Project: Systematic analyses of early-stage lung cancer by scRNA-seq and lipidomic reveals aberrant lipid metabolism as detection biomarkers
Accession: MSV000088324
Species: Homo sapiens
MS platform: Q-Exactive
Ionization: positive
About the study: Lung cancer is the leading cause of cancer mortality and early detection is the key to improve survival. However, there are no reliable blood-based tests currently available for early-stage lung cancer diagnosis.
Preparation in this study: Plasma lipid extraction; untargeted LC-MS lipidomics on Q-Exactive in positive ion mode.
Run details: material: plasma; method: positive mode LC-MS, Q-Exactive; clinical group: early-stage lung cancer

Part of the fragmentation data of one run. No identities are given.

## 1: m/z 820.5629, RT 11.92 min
{"peak_mz": [59.061,60.082,86.097,91.928,91.934,125.000,139.016,184.074,185.077,198.089,784.580,785.591,820.565],
 "ab": [1,4,27,2,2,11,3,100,3,10,3,1,13]}

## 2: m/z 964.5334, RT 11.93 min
{"peak_mz": [71.074,86.097,87.100,95.086,97.094,98.985,104.107,125.000,146.982,179.209,184.074,185.077,186.077,198.089,645.499,709.533,828.549,829.549,906.489,928.551,964.542],
 "ab": [1,28,1,1,1,1,2,12,4,1,100,6,1,1,3,4,5,2,2,1,16]}

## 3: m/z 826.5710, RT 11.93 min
{"peak_mz": [60.082,71.074,86.097,91.930,104.107,125.000,184.074,185.077,826.572],
 "ab": [3,1,18,1,1,9,100,3,10]}

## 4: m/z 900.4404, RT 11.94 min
{"peak_mz": [71.074,86.097,98.985,104.108,125.000,184.074,185.077,900.438],
 "ab": [2,20,1,2,12,100,5,5]}

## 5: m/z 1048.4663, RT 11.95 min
{"peak_mz": [86.097,87.100,98.985,104.108,125.000,139.016,184.074,185.078,198.090,1012.495,1048.475],
 "ab": [23,1,1,2,15,1,100,5,3,1,24]}

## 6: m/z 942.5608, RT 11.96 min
{"peak_mz": [71.074,86.097,87.100,91.930,95.086,98.984,104.107,125.000,146.982,184.074,185.078,655.526,671.524,672.529,685.537,686.540,687.539,809.532,838.600,874.577,882.490,883.478,884.486,942.564],
 "ab": [4,37,2,5,2,1,2,13,16,100,3,2,3,2,25,16,4,2,1,2,1,9,3,37]}

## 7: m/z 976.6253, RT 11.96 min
{"peak_mz": [71.074,86.097,91.934,98.985,102.066,104.108,125.000,184.074,185.077,918.575,919.579],
 "ab": [2,18,1,1,1,2,10,100,4,23,9]}

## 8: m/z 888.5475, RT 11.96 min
{"peak_mz": [71.074,86.097,87.100,91.930,104.107,125.000,184.074,185.077,186.078,829.552,830.494,831.500,888.544],
 "ab": [1,19,2,2,2,10,100,7,1,2,4,1,7]}

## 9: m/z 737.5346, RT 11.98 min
{"peak_mz": [60.082,86.097,104.108,125.000,184.074,185.077,280.263,310.274,554.470,555.472,737.535],
 "ab": [2,13,4,6,100,3,3,1,11,3,11]}

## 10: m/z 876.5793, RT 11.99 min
{"peak_mz": [71.074,81.070,86.097,91.931,95.086,104.108,125.000,146.982,184.074,185.077,655.527,656.530,735.510,784.584,808.588,809.587,816.608,838.592,839.598,840.608,876.592],
 "ab": [2,1,20,2,1,2,10,5,100,4,2,2,2,2,3,1,1,2,2,4,4]}

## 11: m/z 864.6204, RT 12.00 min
{"peak_mz": [60.082,71.074,86.097,91.930,125.000,184.073,185.077,806.570,807.573],
 "ab": [3,1,15,1,8,100,3,15,5]}

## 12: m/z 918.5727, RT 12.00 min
{"peak_mz": [71.074,86.097,98.985,104.107,125.000,184.073,185.077,918.577],
 "ab": [2,19,1,1,11,100,3,15]}

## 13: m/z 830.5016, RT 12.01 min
{"peak_mz": [60.082,67.055,71.073,86.097,87.100,91.055,91.931,95.086,125.000,146.982,184.074,185.077,186.078,646.486,770.478,771.484],
 "ab": [3,2,2,28,2,2,4,1,12,11,100,9,2,4,4,2]}

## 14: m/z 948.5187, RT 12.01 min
{"peak_mz": [71.074,86.097,87.100,98.985,104.107,125.000,184.074,185.077,186.078,874.572,876.577,910.579,912.549,948.523],
 "ab": [2,20,1,2,2,12,100,6,1,1,1,1,2,8]}

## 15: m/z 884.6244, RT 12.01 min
{"peak_mz": [71.073,86.097,104.108,125.000,146.982,184.074,185.077,826.572,827.578],
 "ab": [1,18,2,9,1,100,4,17,6]}

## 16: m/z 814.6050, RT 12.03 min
{"peak_mz": [59.061,60.082,71.074,86.097,104.108,125.000,184.074,185.077,756.554,757.557],
 "ab": [2,3,1,15,1,8,100,3,14,5]}

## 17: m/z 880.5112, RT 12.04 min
{"peak_mz": [71.074,86.097,91.933,125.000,146.982,184.074,185.077,186.078,880.515],
 "ab": [1,22,3,11,1,100,7,1,6]}

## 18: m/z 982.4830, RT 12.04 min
{"peak_mz": [71.073,86.097,87.100,104.107,125.000,184.074,185.077,186.078,198.089,828.546,923.559,924.554,982.494],
 "ab": [2,24,2,2,15,100,7,2,2,2,3,2,11]}

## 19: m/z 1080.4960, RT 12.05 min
{"peak_mz": [86.097,87.100,98.985,104.108,120.058,125.000,184.074,185.077,1080.498],
 "ab": [23,1,3,2,1,14,100,4,27]}

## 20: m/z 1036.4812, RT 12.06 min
{"peak_mz": [81.070,86.097,91.929,98.985,125.000,146.982,184.074,185.076,198.090,259.169,395.314,707.520,708.525,968.578,977.419,1000.520,1001.499],
 "ab": [1,33,6,5,16,5,100,5,1,1,1,10,5,1,2,3,1]}

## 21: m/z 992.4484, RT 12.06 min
{"peak_mz": [71.074,86.097,91.928,91.935,98.984,104.107,125.000,146.982,184.049,184.074,185.077,992.442],
 "ab": [3,24,5,2,1,1,13,1,1,100,6,16]}

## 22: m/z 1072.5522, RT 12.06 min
{"peak_mz": [86.097,87.101,91.932,98.985,104.108,125.000,184.074,185.077,978.528,1013.529,1014.511,1015.510],
 "ab": [21,1,2,3,1,14,100,7,3,3,17,7]}

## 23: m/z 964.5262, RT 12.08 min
{"peak_mz": [71.074,79.055,81.070,86.097,87.100,88.113,91.930,93.070,104.107,125.000,146.982,184.074,185.077,428.926,448.954,512.242,645.483,646.489,686.662,709.541,738.978,828.551,829.552],
 "ab": [3,1,1,27,1,1,5,1,1,11,9,100,5,1,1,1,8,2,1,1,1,16,6]}

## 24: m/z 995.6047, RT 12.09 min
{"peak_mz": [71.074,86.097,91.930,98.985,104.107,125.000,184.074,185.077,977.600,978.605,995.617],
 "ab": [3,23,4,3,3,12,100,6,6,2,4]}

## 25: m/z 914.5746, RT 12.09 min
{"peak_mz": [71.073,86.097,87.100,125.000,146.982,184.074,185.077,198.090,856.522],
 "ab": [2,27,2,11,3,100,9,2,2]}

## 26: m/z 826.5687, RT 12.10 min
{"peak_mz": [60.082,71.074,86.097,104.107,125.000,184.074,185.077,826.573],
 "ab": [3,1,15,1,9,100,3,12]}

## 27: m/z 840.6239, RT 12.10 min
{"peak_mz": [60.082,71.074,81.070,86.097,95.086,104.108,125.000,146.982,184.074,185.077,475.198,782.569,783.573],
 "ab": [3,1,1,17,1,1,8,2,100,3,1,10,3]}

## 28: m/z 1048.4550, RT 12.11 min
{"peak_mz": [86.097,87.101,91.930,98.985,104.107,125.000,184.074,185.077,198.090],
 "ab": [23,2,1,4,1,15,100,7,5]}

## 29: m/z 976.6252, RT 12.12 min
{"peak_mz": [71.074,86.097,98.985,102.066,104.108,125.000,184.073,185.077,918.575,919.579],
 "ab": [2,19,1,1,2,10,100,3,25,9]}

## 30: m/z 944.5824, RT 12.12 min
{"peak_mz": [71.074,86.097,98.985,104.107,125.000,146.982,184.074,185.077,198.089,685.536,686.539,840.613,872.639,876.591,908.614,909.620,944.581],
 "ab": [2,21,1,2,11,2,100,4,1,2,2,1,1,2,5,2,10]}

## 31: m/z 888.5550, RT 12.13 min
{"peak_mz": [67.055,69.071,71.074,71.086,79.055,81.071,83.086,85.102,86.097,87.100,91.055,91.933,93.071,95.086,97.102,98.985,104.107,105.070,109.102,119.086,125.000,133.101,184.074,185.077,186.078,203.180,269.226,341.305,342.309,627.535,628.539,629.539,829.580,830.489,831.505,888.546],
 "ab": [3,1,1,3,2,4,1,2,17,2,4,1,2,4,1,1,1,2,1,2,10,1,100,11,2,1,1,7,2,11,9,1,8,6,2,2]}

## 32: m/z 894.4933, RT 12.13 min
{"peak_mz": [71.074,86.097,91.929,125.000,184.074,185.077,186.079,894.488],
 "ab": [2,21,3,11,100,7,1,8]}

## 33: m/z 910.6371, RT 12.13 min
{"peak_mz": [71.073,84.912,86.097,87.100,91.933,95.086,98.985,104.107,105.070,125.000,146.982,184.074,185.077,283.019,284.023,650.519,784.584,816.612,852.606,853.595],
 "ab": [1,2,21,1,1,1,1,2,1,10,1,100,5,9,1,1,2,3,3,1]}

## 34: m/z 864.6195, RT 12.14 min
{"peak_mz": [60.082,71.074,86.097,125.000,184.074,185.077,264.268,265.272,521.513,806.570,807.575],
 "ab": [4,1,19,10,100,3,5,4,2,17,6]}

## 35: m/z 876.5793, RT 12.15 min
{"peak_mz": [71.074,86.097,104.107,125.000,146.982,184.074,185.077,735.510,784.590,808.587,816.613,840.615,876.590],
 "ab": [2,21,2,10,2,100,4,1,2,2,1,2,4]}

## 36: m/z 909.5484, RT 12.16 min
{"peak_mz": [67.055,71.086,81.070,84.912,86.097,91.055,91.933,93.070,95.086,104.107,125.000,184.074,185.078,203.052,265.009,283.019,341.306,627.537,649.520,650.513,816.612,852.582,909.542],
 "ab": [2,1,2,2,20,3,2,2,2,2,10,100,2,2,2,27,1,1,5,1,2,2,11]}

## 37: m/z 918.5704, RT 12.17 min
{"peak_mz": [71.074,86.097,98.985,104.107,125.000,184.073,185.077,918.576],
 "ab": [1,19,1,2,12,100,4,15]}

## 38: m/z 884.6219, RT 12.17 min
{"peak_mz": [86.097,104.107,125.000,184.074,185.077,826.572,827.575],
 "ab": [15,1,8,100,3,20,7]}

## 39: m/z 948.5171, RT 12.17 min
{"peak_mz": [71.074,86.097,87.100,98.985,104.108,125.000,184.074,185.077,874.580,876.578,912.555,948.523],
 "ab": [2,19,1,2,1,11,100,6,1,1,2,8]}

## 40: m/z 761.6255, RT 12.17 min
{"peak_mz": [60.082,86.097,91.930,104.107,125.000,184.074,185.077,703.576,704.577],
 "ab": [3,15,1,1,9,100,4,11,4]}
